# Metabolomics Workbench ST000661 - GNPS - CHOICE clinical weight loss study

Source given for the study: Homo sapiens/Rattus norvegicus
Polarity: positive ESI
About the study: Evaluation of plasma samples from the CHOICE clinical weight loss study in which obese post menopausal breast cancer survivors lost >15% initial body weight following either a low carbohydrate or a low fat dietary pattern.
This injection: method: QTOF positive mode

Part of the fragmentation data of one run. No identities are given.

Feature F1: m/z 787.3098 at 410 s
strong (>30%): 184.074
medium (5-30%): 125.001
weak (<5%): 86.099 784.114

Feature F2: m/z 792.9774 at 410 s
strong (>30%): 651.534
medium (5-30%): 184.074
weak (<5%): 651.602 733.533

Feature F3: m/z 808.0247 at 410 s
strong (>30%): 184.073 786.596 787.600
medium (5-30%): 185.081 651.515 651.538 788.612
weak (<5%): 125.001 184.097 502.329

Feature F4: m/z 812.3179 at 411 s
strong (>30%): 184.074
medium (5-30%): 185.077
weak (<5%): 86.099 125.001 186.079 809.025

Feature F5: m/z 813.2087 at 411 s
strong (>30%): 184.074
medium (5-30%): 125.001 185.077 186.077
weak (<5%): 86.098 502.332 811.623

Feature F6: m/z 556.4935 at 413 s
strong (>30%): 521.454
medium (5-30%): 257.204 285.247 311.262 313.277 339.290 339.302
weak (<5%): 67.058

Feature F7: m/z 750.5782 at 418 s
strong (>30%): 359.258 387.290 392.294 609.526
medium (5-30%): 184.072 201.166 294.319 307.304 361.273 364.263 390.284 482.266 732.530
weak (<5%): 121.102 129.066 173.137 328.264 732.560

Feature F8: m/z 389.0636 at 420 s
strong (>30%): 116.969 195.035
medium (5-30%): 371.056 389.067
weak (<5%): 134.977

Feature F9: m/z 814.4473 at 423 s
strong (>30%): 184.074
medium (5-30%): 185.077 186.079
weak (<5%): 125.001 811.039 812.015 812.047 812.075

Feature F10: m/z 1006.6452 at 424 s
strong (>30%): 812.615
medium (5-30%): 184.073 1006.644

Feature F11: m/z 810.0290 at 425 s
strong (>30%): 184.073
weak (<5%): 125.003 626.514 749.512

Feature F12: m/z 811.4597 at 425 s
strong (>30%): 184.073
medium (5-30%): 185.077
weak (<5%): 124.999

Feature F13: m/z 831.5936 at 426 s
strong (>30%): 831.604
medium (5-30%): 184.073 185.080 528.340 648.588 772.603 773.613 773.634
weak (<5%): 784.573

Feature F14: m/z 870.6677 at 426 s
strong (>30%): 812.615
medium (5-30%): 184.074

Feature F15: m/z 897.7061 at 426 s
strong (>30%): 897.699
medium (5-30%): 826.625 839.651 860.588
weak (<5%): 86.101 86.107 184.071 259.172 703.546

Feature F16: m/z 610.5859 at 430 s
strong (>30%): 575.503 610.594
medium (5-30%): 59.064 264.268 313.265
weak (<5%): 59.073 592.552

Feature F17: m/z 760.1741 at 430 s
strong (>30%): 184.074
weak (<5%): 125.002 741.624 757.220

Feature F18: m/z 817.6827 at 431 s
strong (>30%): 184.074 817.673
medium (5-30%): 759.634
weak (<5%): 125.002 185.081 186.071 465.343 465.372 758.506 759.557 761.586 799.671 815.108

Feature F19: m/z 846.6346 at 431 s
strong (>30%): 788.614 846.639
medium (5-30%): 184.074

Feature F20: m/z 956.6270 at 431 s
strong (>30%): 762.599
medium (5-30%): 184.074 956.627

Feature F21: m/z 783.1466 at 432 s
strong (>30%): 184.075 723.546
medium (5-30%): 184.095 599.557 641.529 641.554 722.565 759.642
weak (<5%): 125.000 185.076 478.335 759.566 760.647 781.643

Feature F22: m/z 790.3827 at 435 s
strong (>30%): 184.074
medium (5-30%): 125.001 185.077 579.533
weak (<5%): 186.078 788.085 788.121

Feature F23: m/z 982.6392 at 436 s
strong (>30%): 788.617
medium (5-30%): 184.074 982.644
weak (<5%): 811.657

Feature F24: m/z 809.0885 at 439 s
strong (>30%): 184.074 625.573 749.566
medium (5-30%): 125.001 624.573 784.595 785.664 809.080 809.093
weak (<5%): 146.983 166.066 262.253 616.595 623.604 749.505 750.547

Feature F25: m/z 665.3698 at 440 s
strong (>30%): 605.309 623.325
medium (5-30%): 215.141 271.204 279.113 335.175 511.209 567.259 665.370
weak (<5%): 279.101 549.250

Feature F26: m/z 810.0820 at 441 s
strong (>30%): 184.074 626.582 750.571
medium (5-30%): 125.000 750.595 751.579
weak (<5%): 626.530 807.644

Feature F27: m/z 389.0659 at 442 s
strong (>30%): 116.968 195.036
medium (5-30%): 134.978 371.052 389.065
weak (<5%): 152.990

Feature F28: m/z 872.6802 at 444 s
strong (>30%): 814.632
medium (5-30%): 184.073

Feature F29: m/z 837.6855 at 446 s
strong (>30%): 184.073 837.679
medium (5-30%): 654.551 778.545
weak (<5%): 146.982 632.567 653.548 777.542 819.675 834.987

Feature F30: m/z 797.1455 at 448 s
strong (>30%): 613.567 737.564
medium (5-30%): 184.074 603.036 612.561 779.652
weak (<5%): 427.011 736.568 736.587

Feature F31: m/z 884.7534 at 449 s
strong (>30%): 884.756
medium (5-30%): 86.097 184.071 603.522 690.519 787.589 824.596 825.541 826.623 826.675 831.659
weak (<5%): 502.330 701.543 762.597 813.668 824.554 825.474 826.653

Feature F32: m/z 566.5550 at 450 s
strong (>30%): 236.236 548.541
medium (5-30%): 195.035 224.240 264.267 371.057 372.050

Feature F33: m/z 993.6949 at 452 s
strong (>30%): 799.667
medium (5-30%): 184.073 993.697

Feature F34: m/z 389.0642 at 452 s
strong (>30%): 116.969 195.035
medium (5-30%): 371.054 389.062
weak (<5%): 134.979 152.988

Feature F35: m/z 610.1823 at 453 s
strong (>30%): 355.069 610.185
medium (5-30%): 221.085 266.999 281.051 400.982 415.036
weak (<5%): 73.051 147.066 280.184 299.063 326.962 371.101 415.054 489.072 575.497 577.115 608.255

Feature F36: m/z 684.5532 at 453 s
strong (>30%): 311.237 339.290 385.272 649.512 667.532 684.562
medium (5-30%): 129.071
weak (<5%): 71.088 119.082 247.240 355.064

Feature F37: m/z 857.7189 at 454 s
strong (>30%): 195.036 799.668
medium (5-30%): 116.969 184.074 857.709

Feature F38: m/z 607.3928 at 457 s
strong (>30%): 495.266 551.328 607.396
medium (5-30%): 327.081 383.140 439.201 439.220
weak (<5%): 251.048 555.323

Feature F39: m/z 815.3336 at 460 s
strong (>30%): 184.074
medium (5-30%): 185.078 626.588 750.582 796.678
weak (<5%): 86.098 125.001 809.651 812.076 812.120 812.149 813.673

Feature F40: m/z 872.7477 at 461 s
strong (>30%): 814.688 872.754
medium (5-30%): 184.074
weak (<5%): 86.099 185.074 185.095 198.090 801.671 801.697 813.561 813.592 813.691 814.629 814.758

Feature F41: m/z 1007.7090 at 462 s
strong (>30%): 813.686
medium (5-30%): 184.073 1007.713

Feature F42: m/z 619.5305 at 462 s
strong (>30%): 601.515 619.524
medium (5-30%): 339.289 527.483 545.498
weak (<5%): 135.118 381.264 447.385

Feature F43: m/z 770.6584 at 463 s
strong (>30%): 184.073 752.639 770.648
medium (5-30%): 236.234
weak (<5%): 339.285

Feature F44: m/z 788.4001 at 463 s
strong (>30%): 184.073
medium (5-30%): 185.075 769.662
weak (<5%): 125.001 770.658 785.160 786.176

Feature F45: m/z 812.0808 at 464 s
strong (>30%): 184.074 618.008 628.594 752.583
medium (5-30%): 627.591 652.605 787.667 788.661 809.666
weak (<5%): 185.076 628.617 809.131

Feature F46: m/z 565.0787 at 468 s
strong (>30%): 195.038 371.057
medium (5-30%): 295.001 311.000 329.008 565.076
weak (<5%): 116.971 286.957 353.038 369.929

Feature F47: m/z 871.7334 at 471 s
strong (>30%): 813.683
medium (5-30%): 184.073 652.598 776.595 835.670 871.731
weak (<5%): 795.682 812.548

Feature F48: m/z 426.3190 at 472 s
strong (>30%): 417.317 426.321
medium (5-30%): 162.948 184.076 222.020 262.251 308.209
weak (<5%): 86.097 118.921 180.956 195.039

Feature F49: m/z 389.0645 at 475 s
strong (>30%): 116.969 195.036
medium (5-30%): 134.979 371.056 389.066
weak (<5%): 114.953 152.988 329.008

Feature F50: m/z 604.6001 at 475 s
strong (>30%): 264.270 586.592 604.598
medium (5-30%): 236.234 250.253 282.287
weak (<5%): 254.256 282.281

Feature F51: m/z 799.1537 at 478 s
strong (>30%): 217.017 411.047 605.074
medium (5-30%): 184.077 265.273 361.272 393.040 587.040 617.501 617.523 618.618 781.066
weak (<5%): 658.964 781.099

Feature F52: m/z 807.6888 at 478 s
strong (>30%): 807.691
medium (5-30%): 184.073 624.624 748.619
weak (<5%): 185.077 387.280 388.292 448.357 594.611 600.604 624.562 666.591 748.495 748.560 805.127

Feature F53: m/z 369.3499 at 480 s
strong (>30%): 369.349
medium (5-30%): 135.114 147.119 175.152 195.036
weak (<5%): 133.103

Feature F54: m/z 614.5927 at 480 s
strong (>30%): 579.526
medium (5-30%): 313.275 314.278 315.282 339.288 340.292 341.296 597.536
weak (<5%): 577.512 578.526

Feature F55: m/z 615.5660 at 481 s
strong (>30%): 580.526 615.559
medium (5-30%): 313.277 314.276 315.281 316.276 340.291 341.293 342.297 578.524 579.526
weak (<5%): 259.263 580.374 598.535

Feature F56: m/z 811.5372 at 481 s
strong (>30%): 217.018 617.511 811.544
medium (5-30%): 184.073 617.568 631.625 793.672
weak (<5%): 185.075 262.253 263.259 613.614 616.569 617.180 630.619 649.633 752.583 752.606 792.669

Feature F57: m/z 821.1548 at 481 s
strong (>30%): 821.160
medium (5-30%): 600.607 619.623 626.992
weak (<5%): 86.104 348.873 433.014 450.975 450.998 584.960 601.602 781.559 791.118 791.616 791.654 811.589

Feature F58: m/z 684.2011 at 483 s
strong (>30%): 429.089 684.203
medium (5-30%): 221.084 341.018 355.070
weak (<5%): 73.049 147.067 207.032 266.999 281.052 295.106 324.990 359.028 400.986 415.037 445.121 475.001 489.055

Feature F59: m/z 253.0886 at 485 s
strong (>30%): 59.063 116.968 195.036
weak (<5%): 114.953 134.978 152.989 253.088

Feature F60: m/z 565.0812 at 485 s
strong (>30%): 371.055
medium (5-30%): 116.969 195.035 329.008 565.089
weak (<5%): 268.950 311.000 353.036
